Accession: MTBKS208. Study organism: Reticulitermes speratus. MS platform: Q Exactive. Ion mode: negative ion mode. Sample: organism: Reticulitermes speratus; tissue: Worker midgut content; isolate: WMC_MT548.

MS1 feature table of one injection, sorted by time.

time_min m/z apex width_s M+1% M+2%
13.51 446.905 1.3e4 52 - -
13.53 396.890 2.3e4 33 - -
13.53 445.831 1.5e4 15 - -
13.53 414.877 1.4e4 35 - -
13.53 402.926 1.4e4 62 - -
13.56 336.879 1.3e4 18 - -
13.59 306.076 1.8e4 18 - -
13.59 338.874 1.5e4 19 - -
13.59 396.909 1.4e4 28 - -
13.62 374.846 1.6e4 10 - -
13.62 366.886 1.6e4 14 - -
13.62 351.904 1.4e4 25 - -
13.62 374.895 1.3e4 39 - -
13.65 634.333 4.3e4 12 - -
13.65 380.899 2.1e4 28 - -
13.65 381.859 1.3e4 20 - -
13.65 547.153 1.3e4 17 - -
13.68 521.213 2.2e4 43 - -
13.68 430.885 1.9e4 35 - -
13.68 340.203 1.5e4 33 - -
13.68 496.156 1.3e4 38 - -
13.71 322.913 1.6e4 32 - -
13.71 343.124 1.6e4 156 - -
13.71 377.867 1.5e4 59 - -
13.71 300.005 1.4e4 30 - -
13.74 488.878 1.9e4 77 - -
13.74 273.881 1.5e4 21 - -
13.76 475.809 1.8e4 78 - -
13.76 521.810 1.7e4 23 - -
13.76 384.884 1.5e4 20 - -
13.79 400.857 2.0e4 181 - -
13.79 231.871 1.8e4 17 - -
13.79 294.885 1.6e4 24 - -
13.79 230.986 1.5e4 27 - -
13.79 521.775 1.5e4 20 - -
13.79 444.910 1.4e4 50 - -
13.79 572.789 1.3e4 18 - -
13.81 226.966 2.1e4 62 - -
13.81 337.952 1.4e4 20 - -
13.83 540.821 1.9e4 32 - -
13.83 326.852 1.6e4 26 - -
13.83 348.869 1.5e4 88 - -
13.83 420.891 1.5e4 45 - -
13.83 438.917 1.4e4 29 - -
13.83 343.893 1.3e4 49 - -
13.83 298.246 1.3e4 57 - -
13.87 369.860 2.3e4 86 - -
13.87 321.920 1.6e4 44 - -
13.87 298.914 1.4e4 20 - -
13.87 452.871 1.3e4 14 - -
13.89 301.934 1.8e4 23 - -
13.89 277.144 1.6e4 22 - -
13.89 412.865 1.6e4 26 - -
13.89 313.238 1.4e4 30 - -
13.89 280.967 1.3e4 42 - -
13.92 703.262 2.0e4 41 - -
13.92 459.805 1.4e4 11 - -
13.92 394.839 1.4e4 19 - -
13.92 431.879 1.3e4 25 - -
13.98 418.845 1.5e4 24 - -
13.98 261.851 1.3e4 12 - -
14.04 521.844 2.1e4 35 - -
14.04 409.867 1.6e4 48 - -
14.04 523.774 1.4e4 36 - -
14.06 452.278 4.3e4 9 - -
14.06 437.847 2.3e4 64 - -
14.06 452.846 1.7e4 36 - -
14.06 291.874 1.5e4 71 - -
14.06 478.815 1.4e4 22 - -
14.12 316.896 3.0e4 27 - -
14.12 459.332 1.8e4 32 - -
14.12 485.839 1.7e4 75 - -
14.12 276.995 1.4e4 97 - -
14.19 391.852 1.4e4 32 - -
14.21 414.911 1.7e4 26 - -
14.21 283.929 1.4e4 80 - -
14.21 295.915 1.4e4 127 - -
14.24 606.073 2.0e4 70 - -
14.24 480.989 1.7e4 125 - -
14.24 374.846 1.6e4 36 - -
14.24 530.866 1.6e4 49 - -
14.24 523.849 1.5e4 46 - -
14.24 400.908 1.4e4 13 - -
14.27 326.187 1.6e4 19 - -
14.27 492.804 1.5e4 57 - -
14.27 546.840 1.5e4 11 - -
14.30 489.827 2.3e4 57 - -
14.30 573.788 1.4e4 15 - -
14.30 384.884 1.3e4 13 - -
14.33 295.043 1.4e4 81 - -
14.35 408.860 1.7e4 68 - -
14.35 226.927 1.6e4 16 - -
14.35 358.819 1.6e4 20 - -
14.35 339.857 1.4e4 11 - -
14.37 453.857 2.1e4 39 - -
14.37 490.807 1.6e4 13 - -
14.37 299.960 1.5e4 23 - -
14.37 246.926 1.4e4 29 - -
14.37 416.879 1.3e4 27 - -
14.43 343.124 2.3e4 57 - -
14.43 453.821 2.0e4 36 - -
14.43 402.938 1.8e4 56 - -
14.43 488.878 1.4e4 17 - -
14.43 498.784 1.3e4 50 - -
14.43 384.861 1.3e4 26 - -
14.46 296.947 1.8e4 54 - -
14.46 547.153 1.5e4 29 - -
14.46 322.913 1.3e4 27 - -
14.49 459.837 2.0e4 91 - -
14.52 404.847 1.7e4 36 - -
14.52 325.853 1.6e4 39 - -
14.55 634.333 3.4e4 12 - -
14.55 342.117 2.1e4 82 - -
14.55 232.944 1.6e4 10 - -
14.55 343.045 1.3e4 51 - -
14.58 364.887 2.2e4 25 - -
14.58 296.997 1.9e4 42 - -
14.58 259.022 1.4e4 58 - -
14.61 421.841 1.8e4 43 - -
14.61 344.864 1.4e4 12 - -
14.61 412.865 1.4e4 63 - -
14.61 366.886 1.4e4 65 - -
14.63 384.884 1.9e4 32 - -
14.63 518.831 1.7e4 63 - -
14.63 305.860 1.3e4 27 - -
14.66 348.984 1.9e4 197 - -
14.66 310.880 1.8e4 36 - -
14.66 494.822 1.4e4 27 - -
14.66 377.867 1.4e4 18 - -
14.66 532.924 1.4e4 12 - -
14.66 531.138 1.3e4 7 - -
14.68 493.268 2.2e4 8 - -
14.68 337.916 1.6e4 51 - -
14.68 459.332 1.5e4 44 - -
14.68 357.061 1.4e4 57 - -
14.68 232.914 1.4e4 72 - -
14.68 295.043 1.4e4 28 - -
14.68 348.843 1.3e4 14 - -
14.72 444.910 1.8e4 17 - -
14.72 356.922 1.8e4 54 - -
14.72 265.850 1.7e4 45 - -
14.72 277.144 1.6e4 89 - -
14.72 507.283 1.6e4 10 - -
14.72 585.819 1.4e4 39 - -
14.79 434.871 1.5e4 86 - -
14.79 294.954 1.4e4 167 - -
14.82 550.798 2.5e4 30 - -
14.82 397.853 1.7e4 102 - -
14.82 489.282 1.3e4 45 - -
14.85 309.921 1.7e4 144 - -
14.85 271.228 1.6e4 13 - -
14.88 317.880 1.7e4 201 - -
14.88 380.899 1.6e4 89 - -
14.88 418.845 1.5e4 10 - -
14.90 508.874 1.4e4 9 - -
14.93 383.880 1.7e4 161 - -
14.96 412.852 1.7e4 66 - -
14.96 792.897 1.6e4 55 - -
14.99 280.983 2.8e4 23 - -
14.99 450.844 2.5e4 11 - -
14.99 476.848 2.2e4 21 - -
14.99 318.907 1.7e4 9 - -
14.99 468.816 1.5e4 33 - -
15.02 437.813 2.7e4 19 - -
15.02 533.806 2.6e4 33 - -
15.02 521.773 2.3e4 13 - -
15.02 488.807 2.2e4 11 - -
15.02 326.852 2.2e4 13 - -
15.02 445.831 2.0e4 48 - -
15.02 385.834 1.9e4 34 - -
15.02 300.962 1.8e4 36 - -
15.02 348.843 1.8e4 9 - -
15.02 379.877 1.7e4 20 - -
15.02 321.920 1.5e4 38 - -
15.05 562.254 2.2e4 11 - -
15.05 273.881 1.6e4 51 - -
15.05 305.917 1.4e4 63 - -
15.11 718.429 3.1e4 20 - -
15.11 266.968 1.5e4 12 - -
15.11 502.857 1.3e4 26 - -
15.14 604.265 3.2e4 11 - -
15.14 668.262 2.1e4 9 - -
15.14 434.164 1.5e4 41 - -
15.17 590.249 4.1e4 11 - -
15.17 636.245 3.0e4 11 - -
15.17 642.264 2.3e4 9 - -
15.17 751.404 2.1e4 14 - -
15.17 547.153 1.3e4 21 - -
15.17 608.811 1.3e4 13 - -
15.20 393.830 1.8e4 16 - -
15.20 472.904 1.5e4 20 - -
15.23 489.390 3.9e4 10 - -
15.23 364.887 1.6e4 39 - -
15.23 408.894 1.6e4 22 - -
15.26 498.784 1.9e4 45 - -
15.26 379.866 1.9e4 190 - -
15.26 392.869 1.8e4 58 - -
15.26 488.878 1.7e4 12 - -
15.26 446.830 1.3e4 24 - -
15.26 416.831 1.3e4 43 - -
